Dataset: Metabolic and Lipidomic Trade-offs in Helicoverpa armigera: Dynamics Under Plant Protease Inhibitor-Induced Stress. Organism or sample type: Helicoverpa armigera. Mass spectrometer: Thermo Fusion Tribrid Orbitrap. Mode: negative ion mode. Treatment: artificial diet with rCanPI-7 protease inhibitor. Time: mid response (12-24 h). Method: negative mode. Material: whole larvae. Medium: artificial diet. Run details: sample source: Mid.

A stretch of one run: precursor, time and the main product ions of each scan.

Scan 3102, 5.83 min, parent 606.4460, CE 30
145.930   24.6
205.010   9.2
211.134   18.0
212.137   8.7
255.757   9.7
277.124   11.7
291.195   9.6
293.212   18.8
311.224   10.2
312.226   23.6
369.229   8.6
427.298   9.9
588.436   12.7
606.446   100.0

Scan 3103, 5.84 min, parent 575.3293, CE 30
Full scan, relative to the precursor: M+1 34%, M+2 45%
82.049   14.3
87.094   15.1
96.969   19.3
148.833   77.7
277.123   100.0
303.046   16.6
346.149   14.8
382.748   19.3
404.254   16.7

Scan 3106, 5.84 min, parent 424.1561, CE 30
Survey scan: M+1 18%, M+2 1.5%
84.938   5.2
99.926   78.6
100.934   100.0
116.928   28.5
144.923   14.9
317.158   6.4
335.168   4.6
343.137   5.8
361.147   7.3
364.876   3.3
371.257   3.4
379.158   42.2

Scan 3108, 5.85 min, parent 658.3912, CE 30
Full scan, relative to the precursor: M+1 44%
99.926   6.9
100.933   7.8
112.986   3.8
116.928   16.4
317.158   4.8
335.168   9.9
343.137   5.8
361.149   14.3
379.158   100.0
379.186   4.2

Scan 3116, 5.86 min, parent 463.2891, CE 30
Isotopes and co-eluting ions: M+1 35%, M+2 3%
83.043   2.8
96.960   23.2
122.006   3.1
146.938   9.6
174.956   21.9
177.080   3.1
188.147   3.4
190.928   7.4
236.762   3.3
256.993   2.9
282.155   3.6
338.853   3.0
406.956   3.0
463.289   100.0

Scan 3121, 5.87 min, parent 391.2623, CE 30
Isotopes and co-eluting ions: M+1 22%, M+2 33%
93.041   10.0
102.049   9.7
102.956   14.6
107.854   9.9
109.980   10.4
170.943   10.2
186.929   72.5
186.939   100.0
232.045   10.8
238.084   10.8
254.914   15.3
254.926   34.0

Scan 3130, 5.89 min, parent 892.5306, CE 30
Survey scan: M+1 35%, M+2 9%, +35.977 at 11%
89.063   9.8
123.849   9.8
257.155   78.1
258.158   29.3
281.879   9.5
355.176   16.8
531.025   9.6
615.354   33.4
616.359   100.0
723.683   9.5
728.449   9.9
777.450   9.8
874.517   28.9
892.526   13.6

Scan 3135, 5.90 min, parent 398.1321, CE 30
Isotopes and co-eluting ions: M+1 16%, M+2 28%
99.926   37.2
103.912   43.0
118.900   100.0
119.907   31.8
135.902   34.4
148.818   18.2
148.824   16.4
148.830   48.1
148.837   30.7
148.843   16.1
148.848   19.2
148.854   15.2
362.155   59.1
398.132   43.2

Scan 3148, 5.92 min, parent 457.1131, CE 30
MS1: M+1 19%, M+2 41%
78.050   3.6
82.085   3.6
111.044   4.1
114.007   3.8
115.879   4.0
141.816   4.1
162.893   33.4
174.956   4.1
199.101   4.3
425.124   100.0

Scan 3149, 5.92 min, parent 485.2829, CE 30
112.985   6.6
209.022   4.1
230.978   10.6
240.998   9.4
248.989   13.5
269.249   11.1
289.001   8.3
307.011   7.7
309.007   6.1
327.017   8.7
367.029   12.1
387.036   6.5
474.283   4.0
485.285   100.0

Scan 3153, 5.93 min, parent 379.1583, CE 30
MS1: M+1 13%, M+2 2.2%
84.939   15.6
99.926   35.5
100.934   28.6
116.928   100.0
146.961   13.2
174.956   60.8
317.158   13.8
335.169   8.6
343.137   7.7
361.148   8.4
379.158   41.0

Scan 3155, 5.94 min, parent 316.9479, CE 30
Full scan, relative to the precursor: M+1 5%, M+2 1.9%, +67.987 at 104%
112.985   100.0

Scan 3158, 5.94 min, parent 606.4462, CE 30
135.143   6.5
145.931   11.2
167.930   7.1
180.842   7.2
292.200   7.8
293.212   14.8
294.215   17.6
312.227   16.5
362.329   8.4
381.174   7.8
407.422   6.5
407.452   7.5
606.446   100.0

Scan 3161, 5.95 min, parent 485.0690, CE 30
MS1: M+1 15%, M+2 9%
112.985   35.3
230.978   65.9
240.998   59.0
248.989   78.8
265.206   30.5
269.249   49.3
289.000   49.4
307.010   100.0
309.007   94.0
327.017   81.2
347.022   37.3
367.028   95.5
387.035   63.9
408.502   40.6

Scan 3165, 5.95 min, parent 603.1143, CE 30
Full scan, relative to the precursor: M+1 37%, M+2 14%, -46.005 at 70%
89.043   100.0
155.015   7.2
175.021   7.8
230.979   10.0
240.999   5.2
248.989   12.1
276.072   5.4
285.714   5.2
289.002   11.8
307.011   10.8
309.008   12.7
327.018   15.2
367.029   26.6
387.034   31.0

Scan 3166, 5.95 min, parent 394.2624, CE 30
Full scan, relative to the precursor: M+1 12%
77.953   43.3
78.009   34.0
93.101   39.4
99.937   58.0
145.941   100.0
162.081   37.6
189.932   60.4
232.863   41.5
308.761   37.5
358.843   38.7

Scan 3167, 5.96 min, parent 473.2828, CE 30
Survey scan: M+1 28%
82.908   2.5
148.829   9.8
148.848   5.8
164.794   3.0
473.283   100.0

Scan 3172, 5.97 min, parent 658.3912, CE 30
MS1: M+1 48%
99.926   9.4
100.933   4.1
112.985   4.1
116.928   13.2
335.168   6.6
343.137   4.7
361.149   9.9
379.158   100.0
379.186   4.0

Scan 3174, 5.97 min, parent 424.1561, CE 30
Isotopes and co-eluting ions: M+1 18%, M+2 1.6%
84.938   4.4
99.926   64.6
100.934   100.0
116.928   25.0
144.923   13.7
290.874   3.2
317.158   6.6
335.169   4.4
343.138   6.2
361.148   6.4
379.159   37.8

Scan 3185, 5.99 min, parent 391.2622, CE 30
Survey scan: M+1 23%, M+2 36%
99.124   12.8
102.956   28.2
112.985   18.5
117.079   12.4
142.139   14.6
155.874   12.2
175.168   13.1
186.929   77.4
186.939   100.0
254.928   68.3
277.821   13.7

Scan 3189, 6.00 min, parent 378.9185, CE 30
84.939   7.6
99.926   12.3
100.934   11.5
116.928   31.7
146.961   13.7
174.956   100.0
317.158   3.5
335.169   3.0
343.137   3.1

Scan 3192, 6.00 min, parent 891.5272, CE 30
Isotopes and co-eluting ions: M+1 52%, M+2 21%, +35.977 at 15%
112.985   12.1
257.155   77.5
292.299   7.3
347.221   13.4
355.177   15.5
615.354   100.0
618.917   9.8
791.103   8.9
873.514   24.4

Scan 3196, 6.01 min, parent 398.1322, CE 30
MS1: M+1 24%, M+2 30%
99.925   41.7
103.912   41.7
111.067   23.7
118.899   100.0
304.180   30.4
312.285   23.3
362.155   74.2

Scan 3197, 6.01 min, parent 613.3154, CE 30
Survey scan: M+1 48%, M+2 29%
119.119   55.8
138.092   62.0
174.956   96.3
245.234   53.2
383.654   66.1
409.193   100.0
528.972   70.2

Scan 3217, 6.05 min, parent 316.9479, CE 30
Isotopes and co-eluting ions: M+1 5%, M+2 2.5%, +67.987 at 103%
112.985   100.0

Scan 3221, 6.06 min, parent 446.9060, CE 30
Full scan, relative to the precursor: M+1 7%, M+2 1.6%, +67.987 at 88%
146.961   6.8
174.956   100.0
242.944   9.5

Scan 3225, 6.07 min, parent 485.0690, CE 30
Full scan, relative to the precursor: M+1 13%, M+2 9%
112.986   84.3
122.940   50.3
139.834   43.7
162.131   53.2
207.072   44.8
230.979   54.4
241.000   51.4
248.990   83.7
289.002   54.6
309.008   54.5
323.997   45.6
327.018   63.7
367.030   100.0
387.038   59.0

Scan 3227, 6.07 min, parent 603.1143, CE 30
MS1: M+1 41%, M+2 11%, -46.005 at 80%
78.012   9.1
89.043   100.0
96.992   9.5
187.929   10.4
248.989   14.4
307.011   9.5
309.007   9.0
327.017   12.9
367.028   26.5
387.035   17.2
406.669   9.9
416.492   9.9
436.255   9.9
467.333   13.4

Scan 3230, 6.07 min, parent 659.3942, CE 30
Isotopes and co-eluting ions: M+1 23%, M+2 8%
96.922   8.5
99.925   8.5
112.985   16.3
116.928   22.8
132.929   8.3
228.165   8.8
307.350   7.8
331.889   8.1
344.140   9.1
362.149   12.4
368.761   8.2
379.158   59.0
380.160   100.0

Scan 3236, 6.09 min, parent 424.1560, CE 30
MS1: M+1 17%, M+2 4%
84.939   7.4
99.926   69.1
100.934   100.0
116.928   31.2
144.923   15.5
144.998   4.6
317.156   8.4
323.278   5.1
335.170   5.4
361.148   6.9
379.159   35.2
409.037   5.5
409.070   5.7
409.101   5.2
